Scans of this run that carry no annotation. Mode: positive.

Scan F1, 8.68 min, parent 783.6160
115.1102	12
117.0913	12
159.1364	4
173.1527	21
174.1490	4
214.1520	4
233.1777	8
255.1593	5
289.2422	5
291.2122	6
299.2350	4
309.2288	4
310.7269	4
311.2164	4
313.1990	4
365.1342	4
387.2285	4
387.2716	4
445.3096	4
546.3713	4
679.4489	5
767.2240	5
772.5749	8
773.0831	9
780.2162	8
780.5919	100
781.0952	91
781.4513	4
781.5959	43
781.7021	4
782.0905	47

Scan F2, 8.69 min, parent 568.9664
115.1114	49
116.1129	6
117.0907	23
173.1532	100
174.1576	15
175.1314	26
185.1383	8
214.1561	14
231.1954	54
232.1927	11
233.1740	38
241.1993	9
243.1744	24
250.2002	11
251.1841	10
269.7186	51
270.2213	14
272.1965	24
289.2375	21
290.2393	6
291.2167	17
298.7389	30
299.2415	16
301.2178	14
301.7177	7
327.7599	21
328.2641	8
330.2401	8
347.2796	14
349.2533	6
356.7804	8
359.2606	9
385.7996	8
386.3048	6
405.3207	11

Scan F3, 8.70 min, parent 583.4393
115.1117	6
173.1526	9
174.1560	3
175.1332	2
185.1343	3
214.1552	10
231.1951	3
233.1737	4
243.1758	10
272.1983	7
272.6971	5
289.2339	2
301.2189	5
301.7198	2
330.7421	2
369.2591	3
429.2816	2
571.4108	15
571.9142	16
572.4139	10
572.9141	3
579.9258	70
580.4260	100
580.9278	70
581.4295	26
581.9282	6

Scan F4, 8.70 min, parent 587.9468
107.9654	36
115.1129	59
117.0933	27
173.1521	100
251.1620	24
252.1510	23
269.7156	23
281.1746	24
298.7466	23
313.2480	28
365.1371	24
405.2217	24
516.9114	25
539.4361	26
568.9387	27
579.3972	43
579.9055	56
580.7694	24
582.9518	40
584.4125	67
584.9789	24
586.0902	25

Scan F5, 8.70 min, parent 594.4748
109.1034	5
117.0908	6
118.0883	5
134.0203	5
173.1530	15
175.1633	7
214.1506	6
231.1943	12
232.1992	6
234.1848	5
238.1997	5
243.1717	6
285.8478	5
294.8010	5
318.8892	5
325.8391	5
379.8034	5
399.8169	5
530.8449	5
569.4276	13
571.4070	5
572.4006	5
582.9461	13
583.4494	8
583.9615	18
584.4755	6
590.8835	8
591.3966	13
591.4622	100
591.5224	5
591.8933	12
591.9648	87
592.4655	51
592.6592	5
592.9693	32

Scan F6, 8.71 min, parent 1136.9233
115.0745	22
115.1110	100
117.0930	30
118.0915	19
173.1528	76
174.1570	34
189.1407	20
217.1843	20
231.1953	56
289.2429	22
347.2830	31
348.2805	27
365.1271	19
404.7498	30
505.3645	20
572.7292	20
666.7291	20
709.8811	20
885.5698	20
937.7480	20
1080.2980	23
1106.3169	22
1110.6326	26
1116.1388	24
1119.8492	26
1120.6400	20
1120.8342	18
1121.8370	15
1134.7704	15

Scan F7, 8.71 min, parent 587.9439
101.0948	27
115.1140	24
117.0910	45
173.1524	80
193.1400	28
231.2127	29
309.7078	26
336.7567	25
347.2794	27
365.1334	24
371.2200	24
394.8159	26
457.8730	25
499.3088	26
510.8858	25
579.3969	66
579.9039	64
580.4028	78
582.9512	100
583.4540	41
583.9487	26
586.1146	24

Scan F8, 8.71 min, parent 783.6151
115.0788	3
115.1101	16
117.0905	12
173.1525	18
214.1517	3
231.1951	5
233.1749	5
233.2093	4
291.2107	3
365.1439	4
369.2677	3
420.2997	3
427.3044	4
505.3645	3
543.3890	3
560.3593	3
619.4402	4
772.0792	4
779.4888	4
780.5171	3
780.5941	82
780.7546	3
781.0945	100
781.5979	58
781.9284	4
782.0957	29

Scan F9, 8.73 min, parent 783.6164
115.0766	2
115.1116	6
117.0898	7
173.1532	14
175.1323	3
231.1952	2
233.1737	5
289.2281	3
291.2132	2
299.2426	3
311.2197	2
337.1083	2
357.2872	2
365.1369	3
387.2791	2
397.3045	2
429.2950	2
677.4753	2
746.4180	2
772.0815	3
772.5876	2
773.0975	4
775.0573	2
780.5936	89
781.0951	100
781.1841	2
781.5978	60
782.0970	35

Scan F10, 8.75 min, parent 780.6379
115.1109	48
116.1133	17
117.0903	64
173.1529	100
174.1525	42
175.1333	36
231.1954	63
233.1764	26
291.2196	19
292.2177	19
298.7338	22
349.2575	15
365.1433	18
371.2387	26
372.2510	16
387.2695	18
445.3236	18
582.3997	18
588.9384	18
677.4835	16
772.0746	33
772.5833	25
773.0799	18
773.1550	14
774.5562	15
775.0526	19
777.1348	16

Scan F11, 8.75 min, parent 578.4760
115.1113	24
117.0906	14
173.1531	40
174.1569	5
175.1310	5
214.1551	9
231.1944	12
232.1975	6
233.1735	10
243.1754	8
251.1830	5
269.7177	13
270.2210	5
272.1977	9
289.2372	5
298.7397	15
301.2174	6
327.7600	8
328.2606	5
330.2406	5
359.2605	5
369.2592	5
568.9337	100
569.4349	48
569.9383	28
570.4379	8
571.4097	27
571.9112	21
572.4143	10
576.4423	7

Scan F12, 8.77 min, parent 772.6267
115.1102	35
116.1156	29
117.0907	84
173.1535	100
193.1180	19
217.1786	25
231.1965	29
232.2045	26
233.1749	40
241.1985	19
251.1835	21
269.7154	22
270.2207	24
272.6987	21
282.9602	24
289.2415	28
299.2432	22
307.2602	23
327.7607	52
330.2399	24
356.7833	56
365.1395	21
372.9268	22
405.2863	21
427.3050	24
439.3586	20
472.8626	30
507.8261	22
511.8934	23
557.3987	20
599.8791	20
606.7745	20
677.4918	21
710.8832	24
728.5643	21
768.8002	21

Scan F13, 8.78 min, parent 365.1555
107.9661	91
221.0075	91
243.1028	82
317.2129	100

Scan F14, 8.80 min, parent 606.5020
115.1111	21
117.0909	22
173.1525	30
174.1557	18
175.1349	11
231.1949	24
241.1970	15
269.7223	13
291.2316	11
298.7464	21
299.7446	11
309.2234	17
328.7694	16
347.2245	11
358.2883	12
409.3071	12
445.3114	13
472.8717	12
556.9722	11
597.9506	100
598.3857	12
598.4532	70
598.8847	12
598.9525	26
599.4626	22
600.4299	19
600.9390	32
603.4689	15

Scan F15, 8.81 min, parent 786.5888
115.1111	9
173.1543	11
185.1349	6
214.1544	4
231.1965	6
243.9355	4
273.1719	4
313.1943	5
365.1356	4
367.1409	4
371.2383	5
429.2866	5
562.4048	4
661.4429	4
774.5574	4
775.5555	4
779.8546	4
782.3472	4
782.6078	6
783.0709	71
783.5749	100
783.7268	4
783.8516	4
784.0742	71
784.5764	26
784.8371	5
785.0756	13

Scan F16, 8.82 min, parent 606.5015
115.1107	21
117.0906	17
158.1350	7
159.1382	7
173.1530	60
175.1350	13
231.1934	28
233.1766	19
269.7190	13
272.1979	9
289.2350	9
299.2534	8
350.2577	7
356.7823	13
365.1344	10
366.2905	8
405.3186	8
429.2863	9
439.8173	9
472.8586	7
485.3457	6
543.3875	7
563.3857	10
597.9537	100
598.4567	68
598.9608	45
599.4579	12
600.4349	20
600.9332	22
601.4334	11

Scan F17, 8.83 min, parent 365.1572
151.0961	100
243.1075	71
252.8718	68

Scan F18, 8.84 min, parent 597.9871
115.1102	18
117.0913	8
118.0964	8
159.1367	9
173.1526	100
174.1563	7
175.1315	12
193.1459	7
214.1517	8
231.1942	35
232.1941	7
233.1741	25
241.1993	9
243.1757	11
251.1859	7
252.1895	7
269.7191	41
270.2202	25
270.7185	9
272.1962	10
272.6979	13
289.2365	20
298.7393	23
299.2408	7
301.2196	13
327.7624	10
330.2451	9
336.7602	7
347.2787	8
356.7811	9
365.1323	7
367.2718	8
385.8043	9
407.3014	8
414.8302	8
464.3682	7

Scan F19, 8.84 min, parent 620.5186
115.1118	51
129.9890	45
174.1574	36
225.8754	45
271.2204	40
272.0559	36
272.1904	40
291.2317	40
307.7522	38
318.2548	36
328.0112	40
366.1512	40
417.8586	40
554.4275	47
556.8504	36
575.7080	38
575.7939	36
581.4275	40
600.9247	40
606.0555	38
612.9633	66
616.9320	76
617.3835	55
617.4301	68
617.8935	38
617.9366	100
618.4315	60
618.9212	40

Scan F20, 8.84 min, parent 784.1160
115.1121	16
116.1142	6
117.0910	11
157.1266	2
173.1527	26
175.1314	5
231.1955	13
233.1750	11
365.1329	3
414.2170	2
429.2736	5
430.2828	2
601.4357	3
717.5112	4
772.0836	5
772.5764	4
773.0828	4
775.0576	5
777.5238	3
780.5947	76
781.0970	96
781.5976	100
782.1016	24
782.4409	4
782.5914	12

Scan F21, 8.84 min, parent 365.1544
161.9682	56
182.0934	53
243.0948	100
244.1219	58
285.2841	64
341.1791	56

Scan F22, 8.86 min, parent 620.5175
115.1151	21
175.1265	15
176.1347	17
217.0822	16
233.1733	23
269.7228	18
312.7564	22
342.1603	21
347.2743	24
379.3318	20
419.9501	16
452.9184	18
459.3769	18
482.7804	15
503.3652	18
537.7810	16
597.9459	15
598.4512	17
601.4272	15
608.9172	27
611.8915	16
611.9693	40
612.4719	68
612.9791	32
616.9283	53
617.4377	100
617.9364	59
618.4391	75
618.9329	28

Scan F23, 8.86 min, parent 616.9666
115.1127	45
129.9822	23
139.9117	25
233.1733	51
251.1644	27
261.9015	21
277.2287	25
309.1978	21
309.7189	23
337.1014	46
338.2366	23
347.1357	21
354.8420	25
365.1373	35
379.8082	21
435.9070	21
597.9564	31
601.3318	21
608.4241	58
608.9136	41
609.9180	21
611.9745	100
612.4719	25
612.9443	40
613.4220	34
613.9310	23

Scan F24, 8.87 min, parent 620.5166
115.1127	32
117.0909	23
173.1513	29
174.1652	27
231.1937	33
284.2506	24
289.2375	31
302.2349	13
342.2742	13
347.2808	13
366.1496	15
396.2717	14
597.9633	22
598.4601	22
600.9303	13
608.9204	24
611.9713	95
612.4705	58
612.9731	19
616.0366	17
616.9321	61
617.4349	100
617.7990	24
617.9331	71
618.4022	18
618.4377	58
618.6003	13
618.6746	18
618.9061	22

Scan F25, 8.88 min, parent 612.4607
115.1103	4
173.1540	11
174.1560	3
185.1340	2
214.1558	5
231.1938	4
232.1993	2
243.1764	5
272.1959	7
272.6990	3
301.2184	3
330.2363	4
359.2609	3
369.2611	2
371.2429	2
372.2420	2
430.2894	2
487.3265	1
600.4329	7
600.9355	10
601.4333	7
601.9420	2
608.9471	70
609.4489	100
609.9486	51
610.4502	25
610.9529	6

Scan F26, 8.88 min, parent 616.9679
115.1117	31
116.0814	28
117.0904	61
173.1546	68
231.1911	53
234.1883	26
251.1603	29
280.1886	55
338.2218	47
347.2837	41
348.2848	40
509.4272	26
535.2204	26
535.8415	26
597.9543	37
608.4160	55
608.9251	41
611.8986	29
611.9700	48
612.4740	100
613.4327	71
613.9328	76
615.0403	25

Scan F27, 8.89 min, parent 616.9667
117.0894	22
133.0876	26
173.1534	100
175.1283	18
231.1944	24
312.7594	32
321.2691	18
347.2776	33
399.3126	18
405.2261	18
405.3141	20
471.1260	18
486.3860	18
597.9573	41
598.4465	19
608.4149	34
608.9267	39
609.4246	17
611.9686	46
612.4684	22
612.9144	27
613.4344	51
614.4940	26

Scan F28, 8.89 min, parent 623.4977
115.1106	5
117.0917	4
173.1519	23
174.1583	4
231.1962	4
233.1744	4
269.7159	4
289.2318	3
337.1066	3
342.2812	4
388.2738	3
472.8840	3
573.9100	3
597.9523	4
598.4591	7
598.9568	3
599.4525	5
605.5016	3
611.9668	10
612.4747	13
617.4643	3
618.7712	4
619.4109	3
619.9156	5
620.4145	7
620.4830	100
620.9128	6
620.9846	98
621.4864	66
621.9868	22

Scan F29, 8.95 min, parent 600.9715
115.1115	35
116.1152	7
117.0903	25
159.1375	11
173.1533	73
174.1558	14
175.1342	11
212.1821	7
214.1562	19
231.1944	46
232.2014	11
233.1755	22
241.1985	13
243.1757	25
255.1557	7
269.7205	34
270.2204	9
272.1977	27
272.6976	13
289.2396	21
298.7404	27
299.2427	13
301.2178	13
327.7617	12
328.2582	9
330.2371	16
347.2778	12
356.7809	18
369.2636	8
371.2420	9
405.3186	13
543.3920	8
597.9561	63
598.4573	100
598.9594	41
599.4605	9

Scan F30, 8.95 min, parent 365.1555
107.9707	84
179.0877	100
243.1070	60
317.8896	88

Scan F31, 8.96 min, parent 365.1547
107.9694	57
129.9827	46
180.8719	60
184.8875	43
226.9521	100
243.0944	51
257.8055	57
320.8632	57

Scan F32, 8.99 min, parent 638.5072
115.1097	14
116.1113	11
173.1529	22
233.1713	19
251.1869	9
269.7131	9
270.2203	10
283.1854	9
291.2177	9
327.7743	10
328.3168	10
357.3138	9
407.2979	9
415.8445	9
437.8303	9
598.4506	13
600.4194	14
611.9224	9
620.6237	8
627.4758	14
628.4664	8
635.4879	100
635.9902	63
636.4891	99
636.5653	9
637.0015	15

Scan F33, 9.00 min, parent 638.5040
115.1124	10
117.0908	17
173.1525	8
214.1490	8
231.1971	10
249.1045	5
250.2053	5
255.1499	6
269.7209	11
283.2661	6
298.7538	6
301.2180	7
327.7586	5
331.2088	8
365.1377	5
405.3383	6
408.3098	6
626.9777	20
627.4705	30
627.6820	5
627.9768	15
628.4771	7
629.4554	9
629.9512	6
630.9565	5
634.4595	5
635.4902	65
635.9913	100
636.4903	52
636.9907	13

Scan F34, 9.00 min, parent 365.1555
123.1297	100
129.9843	85
141.1134	77
169.1922	73
184.8897	92
242.8001	77
243.1023	65
244.0999	88
251.9808	73
281.0983	77
281.1383	77
299.9268	77

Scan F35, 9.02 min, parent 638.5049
115.1120	10
117.0910	3
173.1526	14
174.1571	2
175.1317	3
231.1951	5
232.1967	3
233.1741	7
234.1802	2
243.1739	2
269.7215	5
272.1981	2
289.2374	3
291.2155	3
299.2398	3
301.2173	3
327.7640	3
328.2624	2
405.3241	2
626.9771	13
627.4766	14
627.9790	5
628.4779	2
629.4565	4
629.9573	3
635.3967	3
635.4888	100
635.9925	95
636.4931	38
636.9929	13

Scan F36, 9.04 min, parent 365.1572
107.9647	63
146.9109	59
149.0221	72
158.9605	72
185.1320	78
214.9693	81
243.0983	100
251.0917	78
291.1614	59
350.2092	66
363.1600	53

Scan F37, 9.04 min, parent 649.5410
91.0526	28
115.1130	34
117.0882	28
141.1087	28
177.1118	37
233.1852	27
264.2736	38
270.2158	31
273.1915	31
290.7295	37
294.8867	30
303.1929	30
319.2235	30
337.1058	100
338.1100	30
339.7224	32
371.2970	27
410.8971	32
464.3113	27
555.4151	30
569.7314	28
626.9303	31
629.4467	28
636.6500	30
639.9702	31
640.9933	90
641.4929	68
641.9902	51
643.7832	31
645.9517	56
646.4529	77
647.4586	58
647.7391	28

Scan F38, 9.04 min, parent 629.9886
115.1102	38
117.0898	25
159.1379	13
173.1531	100
174.1599	17
175.1319	13
203.1679	10
231.1938	42
233.1731	36
243.1754	9
251.1817	10
269.7194	23
270.2214	38
289.2355	21
290.2384	12
291.2182	21
298.7376	28
301.2182	17
309.2220	12
327.7604	19
328.2686	10
347.2783	12
356.7805	13
367.2663	10
371.2433	12
405.3244	12
443.8499	18
502.3897	10
538.4360	14
596.4512	11
626.4475	18
626.9764	65
627.0995	10
627.4797	98
627.9792	47
628.4787	31

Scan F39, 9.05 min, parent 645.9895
117.0946	30
160.1464	25
173.1521	49
175.1320	26
178.1177	40
234.1821	27
280.6885	36
298.7436	36
338.2216	30
366.1454	26
368.7814	25
437.7973	30
476.9571	29
514.8486	24
579.4438	27
582.9476	26
612.4246	25
623.7682	25
637.9600	27
638.4421	35
641.5123	32
641.9456	40
642.4485	100
643.4592	44
644.4877	26

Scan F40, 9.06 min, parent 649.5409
115.1101	19
117.0896	24
173.1512	48
251.1644	16
261.1105	13
269.7261	15
289.2364	19
298.7267	14
311.1376	13
337.1068	75
338.1078	36
365.1369	15
425.7924	16
627.4731	24
627.9617	13
628.4102	16
640.9899	28
641.4979	38
642.0039	14
645.8629	14
645.9568	45
646.1215	18
646.4582	100
646.9636	71
647.4488	29
647.5626	13
647.7296	13
647.9514	23

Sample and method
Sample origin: Homo sapiens
Mass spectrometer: maXis
Material: skin swab
Title: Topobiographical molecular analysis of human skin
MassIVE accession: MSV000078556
